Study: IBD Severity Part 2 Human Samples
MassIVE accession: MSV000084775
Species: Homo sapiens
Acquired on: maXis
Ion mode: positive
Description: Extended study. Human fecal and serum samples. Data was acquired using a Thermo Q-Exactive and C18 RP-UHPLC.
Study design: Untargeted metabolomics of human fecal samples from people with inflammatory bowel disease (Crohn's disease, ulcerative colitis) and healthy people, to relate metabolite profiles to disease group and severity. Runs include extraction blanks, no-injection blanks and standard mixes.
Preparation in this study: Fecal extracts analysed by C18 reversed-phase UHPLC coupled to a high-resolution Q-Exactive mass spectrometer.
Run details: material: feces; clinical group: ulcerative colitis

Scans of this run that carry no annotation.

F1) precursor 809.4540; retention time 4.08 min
ion 133.0853: 23 | ion 221.1412: 6 | ion 304.1748: 6 | ion 371.2249: 6 | ion 393.2065: 6 | ion 415.2505: 8 | ion 613.3408: 7 | ion 622.0237: 6
ion 723.1207: 6 | ion 798.4567: 8 | ion 806.4365: 16 | ion 806.9445: 11 | ion 807.4673: 12 | ion 809.4423: 100

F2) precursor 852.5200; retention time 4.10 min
ion 133.0847: 3 | ion 137.0658: 2 | ion 155.0704: 2 | ion 180.1034: 5 | ion 425.0857: 2 | ion 548.0046: 2 | ion 850.4518: 2 | ion 852.5103: 100

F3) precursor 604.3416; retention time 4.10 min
ion 133.0854: 7 | ion 150.0603: 3 | ion 155.0981: 4 | ion 180.1029: 3 | ion 303.1700: 6 | ion 462.1945: 4 | ion 463.2104: 5 | ion 464.2183: 14
ion 465.2356: 5 | ion 480.1837: 5 | ion 481.1801: 5 | ion 587.2807: 6 | ion 601.3215: 6 | ion 604.3336: 100

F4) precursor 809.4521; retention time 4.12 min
ion 89.0576: 5 | ion 133.0838: 12 | ion 177.1129: 5 | ion 213.1636: 4 | ion 371.2238: 5 | ion 397.2393: 4 | ion 569.3138: 4 | ion 798.4498: 5
ion 798.9508: 10 | ion 806.4435: 12 | ion 806.9366: 15 | ion 807.3645: 7 | ion 807.4628: 14 | ion 809.4431: 100

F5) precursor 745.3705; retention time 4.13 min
ion 116.0685: 6 | ion 124.0742: 4 | ion 136.0747: 3 | ion 180.1010: 80 | ion 181.1061: 6 | ion 303.1684: 100 | ion 304.1725: 25 | ion 305.1097: 2
ion 317.1121: 15 | ion 343.1622: 2 | ion 442.1991: 14 | ion 443.1945: 4 | ion 742.7374: 3 | ion 743.4031: 3

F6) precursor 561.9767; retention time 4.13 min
ion 89.0574: 22 | ion 133.0847: 40 | ion 177.1101: 19 | ion 180.1037: 37 | ion 303.1702: 26 | ion 393.2155: 22 | ion 437.2369: 20 | ion 481.2610: 28
ion 522.1201: 17 | ion 525.2880: 22 | ion 559.3114: 19 | ion 559.9580: 100 | ion 560.2957: 78 | ion 560.3975: 24

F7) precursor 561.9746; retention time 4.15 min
ion 89.0593: 14 | ion 133.0870: 20 | ion 180.1016: 14 | ion 243.1199: 7 | ion 303.1716: 6 | ion 304.1769: 7 | ion 305.1585: 7 | ion 349.1922: 6
ion 437.2359: 9 | ion 559.2887: 7 | ion 559.9603: 41 | ion 560.2956: 43 | ion 560.4003: 9 | ion 561.9666: 100

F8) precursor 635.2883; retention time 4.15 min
ion 89.0602: 41 | ion 133.0848: 49 | ion 177.1113: 18 | ion 303.1694: 13 | ion 343.1539: 32 | ion 387.1297: 100 | ion 388.1361: 25 | ion 389.1422: 17
ion 468.2287: 12 | ion 469.2227: 11 | ion 512.2120: 36 | ion 513.2132: 19 | ion 591.3184: 19 | ion 635.2795: 53

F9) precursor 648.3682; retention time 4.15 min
ion 89.0575: 5 | ion 133.0847: 4 | ion 144.0758: 4 | ion 166.0890: 5 | ion 210.1146: 5 | ion 232.1292: 3 | ion 303.1717: 4 | ion 591.3124: 6
ion 613.2932: 6 | ion 629.2764: 4 | ion 645.3610: 6 | ion 645.8676: 4 | ion 646.3755: 3 | ion 648.3613: 100

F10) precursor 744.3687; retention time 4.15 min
ion 116.0682: 8 | ion 133.0824: 7 | ion 180.1022: 79 | ion 181.1049: 5 | ion 302.1588: 6 | ion 303.1698: 100 | ion 304.1676: 15 | ion 305.1236: 6
ion 317.1136: 13 | ion 319.1201: 7 | ion 442.1914: 12 | ion 591.3253: 5 | ion 742.3528: 6 | ion 742.7507: 6

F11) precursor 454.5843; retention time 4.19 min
ion 133.0865: 20 | ion 144.0771: 62 | ion 166.0876: 48 | ion 177.1108: 42 | ion 180.0996: 73 | ion 221.1348: 21 | ion 296.0744: 20 | ion 303.1725: 30
ion 329.1211: 20 | ion 361.1060: 25 | ion 397.0342: 38 | ion 437.2371: 27 | ion 452.2577: 20 | ion 452.9098: 100

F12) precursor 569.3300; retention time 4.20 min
ion 89.0590: 15 | ion 124.0781: 6 | ion 130.0627: 11 | ion 133.0862: 14 | ion 177.1140: 5 | ion 180.1043: 5 | ion 303.1729: 21 | ion 305.1133: 5
ion 317.1144: 100 | ion 318.1195: 21 | ion 442.2047: 12 | ion 525.2944: 7 | ion 567.2797: 8 | ion 567.3588: 6

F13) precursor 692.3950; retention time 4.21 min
ion 89.0592: 8 | ion 133.0866: 4 | ion 144.0769: 7 | ion 166.0885: 10 | ion 188.1010: 6 | ion 210.1119: 3 | ion 232.1285: 5 | ion 276.1527: 4
ion 303.1709: 3 | ion 385.1609: 3 | ion 570.2435: 3 | ion 689.9103: 6 | ion 690.3898: 3 | ion 692.3902: 100

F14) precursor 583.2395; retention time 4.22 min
ion 89.0602: 3 | ion 124.0756: 8 | ion 133.0860: 4 | ion 180.1016: 100 | ion 181.1039: 6 | ion 281.0686: 4 | ion 303.1693: 38 | ion 304.1725: 10
ion 305.1062: 30 | ion 306.1101: 9 | ion 307.1051: 5 | ion 430.1892: 3

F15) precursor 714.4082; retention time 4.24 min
ion 89.0610: 4 | ion 133.0852: 11 | ion 166.0908: 4 | ion 177.1102: 7 | ion 188.1023: 4 | ion 201.1066: 3 | ion 232.1275: 7 | ion 254.1391: 5
ion 303.1691: 5 | ion 703.4118: 3 | ion 711.3896: 7 | ion 711.9184: 4 | ion 712.4317: 6 | ion 714.4016: 100

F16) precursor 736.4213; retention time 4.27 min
ion 133.0844: 12 | ion 144.0776: 6 | ion 166.0910: 5 | ion 177.1140: 10 | ion 180.1023: 6 | ion 188.1084: 6 | ion 210.1144: 8 | ion 254.1435: 4
ion 307.1243: 7 | ion 432.2063: 4 | ion 433.2003: 4 | ion 644.0095: 5 | ion 733.9283: 19 | ion 736.4161: 100

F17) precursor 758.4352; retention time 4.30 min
ion 89.0584: 8 | ion 133.0840: 14 | ion 166.0928: 5 | ion 188.1037: 10 | ion 221.1411: 5 | ion 232.1303: 7 | ion 303.1668: 4 | ion 304.1821: 4
ion 351.2082: 5 | ion 755.4340: 4 | ion 755.9527: 14 | ion 756.3260: 4 | ion 756.4512: 16 | ion 758.4299: 100

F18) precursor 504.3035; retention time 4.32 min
ion 80.0524: 9 | ion 87.0447: 10 | ion 89.0583: 35 | ion 102.0663: 32 | ion 124.0788: 34 | ion 133.0847: 100 | ion 144.0767: 14 | ion 146.0935: 17
ion 155.0971: 13 | ion 166.0872: 11 | ion 177.1109: 42 | ion 180.1009: 12 | ion 221.1344: 12 | ion 502.2398: 18

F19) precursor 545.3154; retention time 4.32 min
ion 180.0988: 17 | ion 271.1458: 28 | ion 293.1265: 14 | ion 294.1385: 19 | ion 297.1604: 39 | ion 298.1708: 16 | ion 404.1967: 19 | ion 406.2152: 19
ion 419.2189: 76 | ion 420.2240: 50 | ion 421.2366: 100 | ion 422.2385: 38 | ion 543.2866: 17 | ion 545.3090: 20

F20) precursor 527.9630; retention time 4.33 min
ion 89.0582: 11 | ion 133.0842: 16 | ion 144.0756: 12 | ion 166.0894: 22 | ion 177.1119: 13 | ion 180.1008: 5 | ion 188.1018: 5 | ion 210.1162: 5
ion 232.1279: 5 | ion 303.1678: 5 | ion 525.2872: 14 | ion 525.9512: 25 | ion 526.2831: 19 | ion 527.9573: 100

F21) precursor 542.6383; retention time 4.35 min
ion 102.0670: 5 | ion 133.0844: 14 | ion 144.0773: 9 | ion 166.0883: 7 | ion 177.1116: 4 | ion 188.1012: 7 | ion 271.1422: 5 | ion 418.2089: 6
ion 419.2207: 17 | ion 420.2208: 7 | ion 421.2359: 14 | ion 540.6262: 14 | ion 540.9612: 14 | ion 542.6331: 100

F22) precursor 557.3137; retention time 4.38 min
ion 73.0294: 3 | ion 89.0585: 18 | ion 124.0784: 6 | ion 133.0860: 33 | ion 144.0770: 17 | ion 166.0896: 14 | ion 175.0982: 4 | ion 177.1120: 22
ion 221.1263: 3 | ion 303.1729: 8 | ion 511.3103: 3 | ion 555.3006: 21 | ion 555.6403: 14 | ion 557.3075: 100

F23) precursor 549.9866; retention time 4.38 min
ion 80.0559: 8 | ion 89.0593: 32 | ion 102.0668: 8 | ion 124.0792: 33 | ion 133.0849: 100 | ion 144.0770: 15 | ion 155.0959: 11 | ion 166.0880: 24
ion 177.1121: 34 | ion 180.1035: 13 | ion 188.1024: 16 | ion 221.1368: 14 | ion 254.1433: 10 | ion 547.3604: 9

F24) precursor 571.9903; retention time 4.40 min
ion 89.0581: 16 | ion 102.0654: 4 | ion 133.0866: 15 | ion 144.0759: 12 | ion 166.0892: 9 | ion 177.1134: 13 | ion 188.1039: 10 | ion 210.1153: 4
ion 221.1386: 5 | ion 567.1626: 4 | ion 569.3163: 7 | ion 569.9750: 26 | ion 570.3112: 20 | ion 571.9832: 100

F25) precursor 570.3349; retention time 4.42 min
ion 89.0585: 91 | ion 102.0668: 35 | ion 133.0848: 100 | ion 144.0764: 71 | ion 146.0919: 22 | ion 155.0991: 20 | ion 166.0886: 40 | ion 177.1123: 72
ion 188.1036: 31 | ion 210.1141: 36 | ion 221.1361: 16 | ion 393.2115: 20 | ion 443.1512: 17 | ion 479.2163: 17

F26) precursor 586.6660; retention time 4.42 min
ion 89.0580: 31 | ion 102.0691: 29 | ion 133.0853: 50 | ion 144.0764: 71 | ion 166.0880: 67 | ion 177.1107: 57 | ion 180.0986: 24 | ion 188.0998: 34
ion 190.1234: 30 | ion 210.1180: 33 | ion 221.1353: 32 | ion 467.2494: 27 | ion 584.6566: 100 | ion 584.9890: 98

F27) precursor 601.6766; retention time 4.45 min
ion 89.0586: 67 | ion 124.0785: 38 | ion 133.0860: 100 | ion 144.0767: 55 | ion 166.0891: 64 | ion 177.1112: 76 | ion 188.1002: 41 | ion 232.1288: 45
ion 301.1537: 28 | ion 303.1720: 39 | ion 317.1171: 28 | ion 599.3295: 90 | ion 599.6682: 33 | ion 600.0115: 25

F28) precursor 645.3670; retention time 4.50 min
ion 89.0578: 60 | ion 133.0892: 29 | ion 144.0761: 29 | ion 166.0888: 46 | ion 177.1109: 22 | ion 210.1138: 26 | ion 232.1304: 21 | ion 253.1609: 20
ion 303.1669: 45 | ion 586.2766: 24 | ion 622.0349: 21 | ion 642.2756: 26 | ion 643.6854: 23 | ion 645.3662: 100

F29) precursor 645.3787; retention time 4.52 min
ion 124.0785: 30 | ion 133.0845: 100 | ion 166.0875: 67 | ion 177.1139: 32 | ion 301.1567: 21 | ion 303.1629: 27 | ion 509.1113: 23 | ion 517.2106: 28
ion 601.1152: 21 | ion 603.8049: 22 | ion 607.1653: 22 | ion 623.2610: 27 | ion 624.2430: 28 | ion 642.3550: 25

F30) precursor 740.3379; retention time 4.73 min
ion 180.0967: 5 | ion 273.1609: 7 | ion 301.1511: 6 | ion 303.1726: 9 | ion 408.1840: 5 | ion 450.1672: 21 | ion 451.2285: 9 | ion 452.1898: 9
ion 453.1832: 7 | ion 462.1558: 6 | ion 543.2271: 14 | ion 615.2427: 6 | ion 616.2465: 12 | ion 740.3289: 100

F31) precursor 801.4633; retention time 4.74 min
ion 148.1120: 9 | ion 180.1008: 16 | ion 209.1289: 16 | ion 291.1707: 7 | ion 303.1711: 89 | ion 304.1756: 25 | ion 374.2040: 12 | ion 387.2163: 17
ion 499.2912: 30 | ion 500.2985: 8 | ion 511.2898: 100 | ion 512.2877: 39 | ion 513.2848: 6 | ion 676.3616: 10

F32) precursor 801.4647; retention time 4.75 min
ion 180.1020: 19 | ion 209.1280: 24 | ion 291.1770: 14 | ion 301.1543: 6 | ion 303.1718: 94 | ion 304.1717: 16 | ion 374.2045: 12 | ion 387.2155: 18
ion 499.2910: 25 | ion 500.2871: 12 | ion 511.2926: 100 | ion 512.2966: 25 | ion 513.2971: 6 | ion 676.3712: 11

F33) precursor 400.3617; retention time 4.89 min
ion 98.0945: 2 | ion 167.1037: 1 | ion 398.3409: 26 | ion 400.3569: 100

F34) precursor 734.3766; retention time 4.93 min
ion 180.1011: 2 | ion 303.1698: 3 | ion 305.1051: 10 | ion 306.1109: 4 | ion 307.1222: 22 | ion 308.1250: 6 | ion 430.1905: 12 | ion 432.2060: 100
ion 433.2089: 26 | ion 434.2096: 7 | ion 734.3706: 3

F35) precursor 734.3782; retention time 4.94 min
ion 166.0856: 3 | ion 180.1005: 3 | ion 303.1710: 5 | ion 305.1077: 9 | ion 306.1096: 3 | ion 307.1225: 30 | ion 308.1241: 4 | ion 309.1206: 3
ion 430.1915: 10 | ion 431.1927: 3 | ion 432.2064: 100 | ion 433.2087: 22 | ion 434.2082: 7

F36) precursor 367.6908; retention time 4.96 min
ion 120.0812: 17 | ion 125.0789: 6 | ion 126.0937: 9 | ion 128.0276: 15 | ion 134.0956: 13 | ion 142.0440: 7 | ion 166.0850: 27 | ion 179.0924: 11
ion 180.1016: 100 | ion 181.1060: 11 | ion 305.1086: 8 | ion 306.1145: 27 | ion 307.1228: 43 | ion 308.1244: 17

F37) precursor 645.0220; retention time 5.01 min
ion 89.0576: 46 | ion 117.0894: 40 | ion 166.0915: 40 | ion 177.1112: 86 | ion 181.0496: 33 | ion 359.1966: 46 | ion 415.8593: 35 | ion 491.4818: 36
ion 520.1960: 83 | ion 548.2943: 90 | ion 631.2786: 32 | ion 642.3958: 42 | ion 643.2301: 37 | ion 645.0171: 100

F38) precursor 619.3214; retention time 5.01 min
ion 289.9411: 6 | ion 291.9388: 5 | ion 299.1373: 6 | ion 351.9612: 5 | ion 393.9674: 14 | ion 413.9763: 10 | ion 415.9702: 10 | ion 455.9845: 15
ion 457.9845: 5 | ion 475.9936: 15 | ion 477.9889: 34 | ion 540.0065: 100 | ion 541.0077: 7 | ion 558.0152: 27

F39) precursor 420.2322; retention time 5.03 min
ion 130.0645: 18 | ion 164.0676: 3 | ion 166.0851: 29 | ion 167.0885: 2 | ion 180.1000: 12 | ion 222.1121: 2 | ion 223.1198: 2 | ion 235.1239: 3
ion 236.1275: 2 | ion 277.1338: 4 | ion 280.1224: 5 | ion 295.1436: 100 | ion 296.1470: 20 | ion 297.1520: 3

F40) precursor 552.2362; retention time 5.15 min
ion 163.1470: 8 | ion 175.1473: 7 | ion 395.2267: 73 | ion 396.2266: 12 | ion 413.2365: 100 | ion 414.2395: 23 | ion 431.2464: 42 | ion 432.2500: 13
ion 493.1925: 63 | ion 494.1962: 19 | ion 495.1978: 7 | ion 511.2016: 71 | ion 512.2045: 23 | ion 529.2121: 40

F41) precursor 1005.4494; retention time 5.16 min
ion 262.8857: 15 | ion 357.2733: 6 | ion 358.2887: 3 | ion 397.2661: 5 | ion 511.2377: 3 | ion 517.2191: 6 | ion 631.1550: 100 | ion 632.1635: 28
ion 633.1459: 10 | ion 633.1854: 6 | ion 634.1373: 4 | ion 637.1815: 4 | ion 649.1618: 11 | ion 1005.4420: 8

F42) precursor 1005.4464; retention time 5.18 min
ion 517.2108: 8 | ion 533.3188: 5 | ion 631.1518: 100 | ion 632.1481: 12 | ion 633.1516: 18 | ion 637.1827: 5 | ion 914.9621: 5 | ion 1005.4351: 19

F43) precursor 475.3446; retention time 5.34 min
ion 107.0827: 6 | ion 119.0845: 6 | ion 120.0879: 6 | ion 133.1011: 7 | ion 147.1168: 10 | ion 161.1319: 15 | ion 175.1110: 10 | ion 191.1413: 6
ion 255.1022: 7 | ion 413.2380: 12 | ion 431.2508: 18 | ion 473.1931: 6 | ion 473.3196: 6 | ion 475.3398: 100

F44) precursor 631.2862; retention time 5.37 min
ion 329.1179: 20 | ion 341.1152: 8 | ion 347.1274: 39 | ion 348.1298: 13 | ion 359.1340: 8 | ion 365.1386: 40 | ion 377.1438: 8 | ion 452.1833: 10
ion 506.1960: 14 | ion 508.2143: 16 | ion 509.2163: 8 | ion 532.3016: 100 | ion 533.3071: 25 | ion 631.2825: 62

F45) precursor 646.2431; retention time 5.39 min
ion 180.1015: 11 | ion 530.2504: 9 | ion 531.2538: 10 | ion 548.2728: 36 | ion 549.2701: 26 | ion 566.2797: 100 | ion 567.2798: 30 | ion 568.2759: 8
ion 584.2885: 36 | ion 585.2955: 12 | ion 628.2243: 40 | ion 629.2289: 8 | ion 644.0138: 6 | ion 646.2369: 46

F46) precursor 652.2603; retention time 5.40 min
ion 73.0288: 6 | ion 142.9370: 39 | ion 301.1561: 17 | ion 442.6973: 6 | ion 528.1802: 6 | ion 532.3043: 100 | ion 533.3075: 43 | ion 534.3251: 7
ion 554.2859: 40 | ion 555.2802: 7 | ion 556.2862: 6 | ion 570.2837: 6 | ion 572.3000: 15 | ion 649.2336: 5

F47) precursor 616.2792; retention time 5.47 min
ion 136.9197: 26 | ion 177.9462: 20 | ion 213.9666: 20 | ion 313.1557: 26 | ion 325.1554: 24 | ion 395.2252: 40 | ion 413.2338: 100 | ion 414.2400: 18
ion 431.2431: 41 | ion 477.9886: 25 | ion 493.1939: 64 | ion 494.1908: 25 | ion 511.2076: 49 | ion 540.0066: 86

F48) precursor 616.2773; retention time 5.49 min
ion 154.9312: 21 | ion 172.9426: 22 | ion 325.1531: 26 | ion 331.9548: 26 | ion 395.2221: 46 | ion 413.2314: 74 | ion 414.2410: 21 | ion 455.9801: 54
ion 477.9865: 35 | ion 493.1903: 57 | ion 494.1916: 23 | ion 511.2025: 36 | ion 540.0074: 100 | ion 558.0199: 51

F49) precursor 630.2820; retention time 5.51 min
ion 333.2447: 6 | ion 341.1489: 5 | ion 342.1531: 7 | ion 345.1443: 5 | ion 506.7648: 5 | ion 527.1782: 5 | ion 532.3043: 100 | ion 533.3068: 24
ion 544.9733: 5

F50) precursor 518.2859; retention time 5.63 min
ion 262.2504: 17 | ion 395.2153: 14 | ion 396.2321: 9 | ion 413.2353: 54 | ion 414.2361: 8 | ion 415.2331: 8 | ion 431.2489: 100 | ion 432.2505: 14
ion 447.2395: 32 | ion 449.2572: 59 | ion 450.2600: 18 | ion 466.2529: 12 | ion 467.2688: 43 | ion 468.2670: 14

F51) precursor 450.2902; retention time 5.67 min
ion 107.0834: 6 | ion 111.0465: 5 | ion 147.1145: 6 | ion 154.0468: 7 | ion 232.1327: 85 | ion 233.1381: 9 | ion 241.2038: 5 | ion 250.1432: 100
ion 251.1447: 14 | ion 365.8518: 5 | ion 413.2648: 41 | ion 448.2524: 6

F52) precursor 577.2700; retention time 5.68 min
ion 289.1063: 7 | ion 349.0612: 9 | ion 397.2418: 50 | ion 415.2496: 62 | ion 416.2543: 18 | ion 433.2600: 45 | ion 434.2692: 10 | ion 495.2080: 92
ion 496.2090: 24 | ion 513.2210: 100 | ion 514.2263: 25 | ion 515.2283: 9 | ion 517.2148: 7 | ion 531.2346: 10

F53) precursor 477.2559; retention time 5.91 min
ion 85.0647: 3 | ion 94.0722: 4 | ion 145.1043: 3 | ion 395.2277: 10 | ion 396.2307: 3 | ion 413.2381: 16 | ion 414.2355: 6 | ion 431.2456: 57
ion 432.2476: 20 | ion 433.2422: 3 | ion 449.2571: 100 | ion 450.2603: 16 | ion 451.2621: 9 | ion 467.2652: 12

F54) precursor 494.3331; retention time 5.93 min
ion 107.0865: 14 | ion 109.0993: 15 | ion 121.1024: 21 | ion 135.1170: 23 | ion 136.0401: 23 | ion 147.1136: 14 | ion 159.1177: 15 | ion 163.1480: 22
ion 191.1406: 19 | ion 218.0827: 13 | ion 236.0887: 20 | ion 241.1935: 18 | ion 323.2714: 27 | ion 494.3264: 100

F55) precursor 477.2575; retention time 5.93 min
ion 145.0993: 4 | ion 165.0886: 5 | ion 357.2852: 5 | ion 395.2188: 5 | ion 413.2351: 22 | ion 414.2414: 11 | ion 431.2493: 60 | ion 432.2520: 12
ion 449.2598: 100 | ion 450.2593: 34 | ion 451.2642: 10 | ion 467.2660: 13 | ion 468.2778: 4

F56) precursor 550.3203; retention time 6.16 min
ion 175.1454: 1 | ion 339.2654: 1 | ion 340.2660: 1 | ion 398.2807: 1 | ion 492.3136: 1 | ion 493.3182: 2 | ion 514.2951: 1 | ion 515.2933: 1
ion 532.3035: 23 | ion 533.3096: 7 | ion 534.3092: 3 | ion 548.2892: 4 | ion 548.3541: 1 | ion 550.3138: 100

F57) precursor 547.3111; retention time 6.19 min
ion 339.2685: 14 | ion 492.3110: 100 | ion 493.3192: 38 | ion 494.3186: 8 | ion 510.3269: 10 | ion 520.2877: 10 | ion 529.2987: 15 | ion 529.8047: 6
ion 530.2950: 13 | ion 532.3007: 34 | ion 533.3025: 8 | ion 538.7941: 6 | ion 545.3066: 12 | ion 545.3422: 9

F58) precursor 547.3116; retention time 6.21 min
ion 339.2676: 15 | ion 458.0643: 7 | ion 492.3112: 100 | ion 493.3169: 20 | ion 494.3133: 8 | ion 508.2571: 9 | ion 510.3310: 12 | ion 511.3236: 11
ion 520.2837: 15 | ion 520.7804: 9 | ion 529.7990: 7 | ion 532.3056: 47 | ion 533.3075: 10 | ion 545.3458: 26

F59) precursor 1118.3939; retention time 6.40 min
ion 141.0512: 4 | ion 155.0668: 14 | ion 173.0810: 7 | ion 191.0878: 5 | ion 395.1945: 6 | ion 497.3568: 21 | ion 644.0098: 100 | ion 645.0097: 13
ion 673.5153: 4

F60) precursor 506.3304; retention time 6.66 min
ion 104.1043: 5 | ion 149.1292: 4 | ion 222.1536: 5 | ion 277.1320: 5 | ion 305.0090: 4 | ion 445.2688: 15 | ion 446.2699: 9 | ion 503.3611: 5
ion 504.3443: 6 | ion 506.3239: 100

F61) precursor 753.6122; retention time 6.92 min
ion 135.1163: 5 | ion 149.1319: 4 | ion 163.1499: 5 | ion 177.1643: 5 | ion 195.1369: 7 | ion 209.1539: 5 | ion 245.2266: 3 | ion 249.1848: 7
ion 263.1996: 3 | ion 323.2726: 8 | ion 341.2819: 14 | ion 342.2887: 6 | ion 359.2941: 100 | ion 360.2969: 26

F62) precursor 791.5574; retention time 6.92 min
ion 209.1524: 2 | ion 359.2936: 7 | ion 397.2425: 3 | ion 415.2493: 31 | ion 416.2542: 8 | ion 433.2629: 39 | ion 434.2657: 19 | ion 435.2637: 3
ion 451.2726: 100 | ion 452.2762: 30 | ion 453.2724: 4 | ion 469.2932: 2 | ion 755.5430: 2 | ion 791.5474: 76

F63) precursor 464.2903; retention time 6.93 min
ion 98.9826: 10 | ion 126.0216: 9 | ion 155.0107: 10 | ion 161.1334: 8 | ion 397.2447: 49 | ion 398.2425: 31 | ion 415.2509: 78 | ion 416.2512: 33
ion 421.2689: 23 | ion 433.2636: 83 | ion 434.2633: 46 | ion 435.2810: 9 | ion 451.2747: 100 | ion 452.2798: 34

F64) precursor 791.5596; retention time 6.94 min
ion 341.2865: 2 | ion 359.2939: 9 | ion 397.2393: 2 | ion 415.2533: 29 | ion 416.2544: 11 | ion 417.2615: 2 | ion 433.2616: 47 | ion 434.2664: 9
ion 435.2725: 3 | ion 451.2746: 100 | ion 452.2765: 27 | ion 453.2818: 5 | ion 773.5443: 3 | ion 791.5490: 99

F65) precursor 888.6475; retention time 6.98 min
ion 341.2827: 11 | ion 342.2859: 4 | ion 494.3261: 100 | ion 495.3303: 33 | ion 496.3367: 6 | ion 512.3361: 48 | ion 513.3416: 16 | ion 514.3436: 4

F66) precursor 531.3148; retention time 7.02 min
ion 95.0835: 14 | ion 323.2678: 11 | ion 332.1817: 9 | ion 341.2779: 24 | ion 451.2701: 16 | ion 494.3275: 100 | ion 495.3348: 26 | ion 496.3318: 13
ion 512.3385: 10 | ion 516.3102: 8 | ion 522.3086: 17 | ion 529.2607: 8 | ion 529.3148: 11 | ion 529.3482: 13

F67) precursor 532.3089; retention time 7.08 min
ion 117.0683: 8 | ion 159.1140: 5 | ion 282.2552: 5 | ion 366.8198: 6 | ion 438.0123: 5 | ion 449.2606: 13 | ion 450.2638: 5 | ion 514.2974: 14
ion 532.3060: 100

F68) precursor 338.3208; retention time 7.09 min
ion 109.1021: 6 | ion 121.0993: 5 | ion 124.0514: 4 | ion 139.0751: 6 | ion 268.3003: 100 | ion 268.7219: 5 | ion 269.3037: 11 | ion 294.9024: 5
ion 336.2984: 7

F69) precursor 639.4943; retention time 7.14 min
ion 321.2110: 10 | ion 322.2140: 3 | ion 339.2204: 72 | ion 340.2246: 12 | ion 341.2251: 2 | ion 357.2309: 100 | ion 358.2351: 20 | ion 359.2348: 3
ion 375.2418: 44 | ion 376.2456: 12 | ion 639.4874: 25

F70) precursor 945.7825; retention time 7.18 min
ion 345.2373: 100 | ion 346.2420: 18 | ion 639.4882: 6 | ion 640.4900: 18 | ion 641.4919: 21 | ion 642.4967: 6 | ion 643.4812: 9 | ion 644.4804: 3
ion 645.5032: 3

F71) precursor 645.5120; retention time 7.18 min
ion 341.2258: 2 | ion 343.2128: 5 | ion 345.2372: 100 | ion 346.2424: 22 | ion 346.2700: 51 | ion 347.2719: 11 | ion 359.2268: 2 | ion 361.2265: 6
ion 379.2337: 2

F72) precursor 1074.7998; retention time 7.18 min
ion 345.2348: 4 | ion 474.2503: 3 | ion 479.2639: 2 | ion 480.2687: 13 | ion 492.2645: 7 | ion 493.2709: 3 | ion 639.4872: 8 | ion 640.4892: 3
ion 774.5206: 100 | ion 775.5242: 47 | ion 776.5286: 12

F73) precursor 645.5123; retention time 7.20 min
ion 343.2113: 3 | ion 345.2375: 100 | ion 346.2407: 22 | ion 346.2711: 33 | ion 347.2775: 3 | ion 358.2382: 3 | ion 359.2408: 2 | ion 361.2225: 6
ion 626.5081: 2

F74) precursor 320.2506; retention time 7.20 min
ion 81.0690: 40 | ion 83.0845: 43 | ion 93.0697: 34 | ion 95.0852: 88 | ion 97.1003: 51 | ion 109.1002: 60 | ion 125.0939: 28 | ion 135.1162: 100
ion 163.1082: 33 | ion 167.1354: 40 | ion 231.0956: 36 | ion 245.1042: 32 | ion 247.2419: 54 | ion 273.1393: 28

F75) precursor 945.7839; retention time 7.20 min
ion 323.2567: 4 | ion 345.2372: 100 | ion 346.2418: 16 | ion 639.4886: 8 | ion 640.4912: 22 | ion 641.4938: 30 | ion 642.4928: 6 | ion 643.4766: 11
ion 644.0211: 4 | ion 644.4783: 4 | ion 645.5004: 4 | ion 646.5072: 2 | ion 647.4707: 2

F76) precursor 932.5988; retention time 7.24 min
ion 173.0806: 5 | ion 337.2509: 21 | ion 338.2574: 5 | ion 353.2485: 7 | ion 490.2928: 100 | ion 491.3003: 40 | ion 508.3088: 14 | ion 896.5677: 16
ion 897.5624: 22 | ion 898.5869: 7 | ion 914.5982: 22 | ion 915.5804: 11 | ion 916.5853: 9 | ion 932.5994: 7

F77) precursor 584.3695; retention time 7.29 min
ion 175.1470: 2 | ion 525.3193: 3 | ion 528.9244: 4 | ion 543.2754: 2 | ion 543.3366: 18 | ion 544.3358: 8 | ion 558.0186: 3 | ion 561.3456: 100
ion 562.3486: 38 | ion 563.3499: 10 | ion 566.2677: 3 | ion 579.3604: 33 | ion 580.3611: 12 | ion 581.3596: 3

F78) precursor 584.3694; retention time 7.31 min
ion 71.0487: 4 | ion 121.0996: 5 | ion 123.0412: 5 | ion 149.1293: 4 | ion 482.3739: 8 | ion 507.1854: 4 | ion 543.3361: 23 | ion 544.3345: 9
ion 561.3447: 100 | ion 562.3520: 46 | ion 563.3466: 15 | ion 579.3599: 43 | ion 580.3593: 22 | ion 581.3733: 6

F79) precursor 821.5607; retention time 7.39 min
ion 431.2783: 2 | ion 821.5554: 100

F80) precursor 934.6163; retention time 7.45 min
ion 337.2538: 15 | ion 355.2648: 9 | ion 490.2957: 100 | ion 491.2963: 32 | ion 508.3058: 19 | ion 509.3099: 9 | ion 526.3154: 11 | ion 862.5684: 11
ion 863.5655: 13 | ion 880.5754: 19 | ion 881.5765: 9 | ion 898.5895: 13 | ion 916.5803: 12 | ion 917.5936: 9

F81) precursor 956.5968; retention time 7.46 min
ion 956.5892: 100

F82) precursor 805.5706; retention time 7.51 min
ion 404.8479: 4 | ion 766.1471: 4 | ion 802.5173: 4 | ion 803.5384: 6 | ion 805.5619: 100

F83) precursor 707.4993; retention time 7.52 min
ion 447.3293: 4 | ion 707.4915: 100

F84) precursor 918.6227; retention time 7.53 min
ion 337.2530: 14 | ion 357.2763: 6 | ion 490.2946: 100 | ion 491.2998: 21 | ion 492.3070: 13 | ion 508.3048: 20 | ion 509.3084: 8 | ion 526.3141: 19
ion 527.3210: 12 | ion 846.5781: 12 | ion 865.5723: 6 | ion 882.5927: 7 | ion 900.5912: 11 | ion 901.6029: 8

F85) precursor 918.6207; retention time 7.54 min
ion 337.2499: 19 | ion 355.2649: 6 | ion 490.2956: 100 | ion 491.2988: 36 | ion 492.3098: 22 | ion 508.3073: 29 | ion 509.3121: 9 | ion 526.3190: 23
ion 527.3223: 7 | ion 846.5620: 9 | ion 847.5686: 7 | ion 864.5742: 7 | ion 882.5941: 9 | ion 900.5962: 12

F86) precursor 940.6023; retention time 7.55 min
ion 471.3438: 5 | ion 481.3629: 5 | ion 940.5909: 100

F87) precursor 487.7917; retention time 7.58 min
ion 449.2596: 51 | ion 473.3214: 35 | ion 485.2217: 41 | ion 485.3235: 100

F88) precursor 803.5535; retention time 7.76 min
ion 116.7090: 2 | ion 431.2716: 2 | ion 746.5437: 4 | ion 803.5454: 100

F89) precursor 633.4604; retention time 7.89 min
ion 136.0762: 5 | ion 180.1139: 6 | ion 272.8492: 6 | ion 631.3666: 5 | ion 631.4539: 7 | ion 633.4539: 100

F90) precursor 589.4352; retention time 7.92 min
ion 169.1026: 4 | ion 201.1634: 5 | ion 411.3613: 4 | ion 574.3883: 4 | ion 589.4305: 100

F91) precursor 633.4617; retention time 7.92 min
ion 90.9770: 88 | ion 169.1214: 88 | ion 418.0919: 100
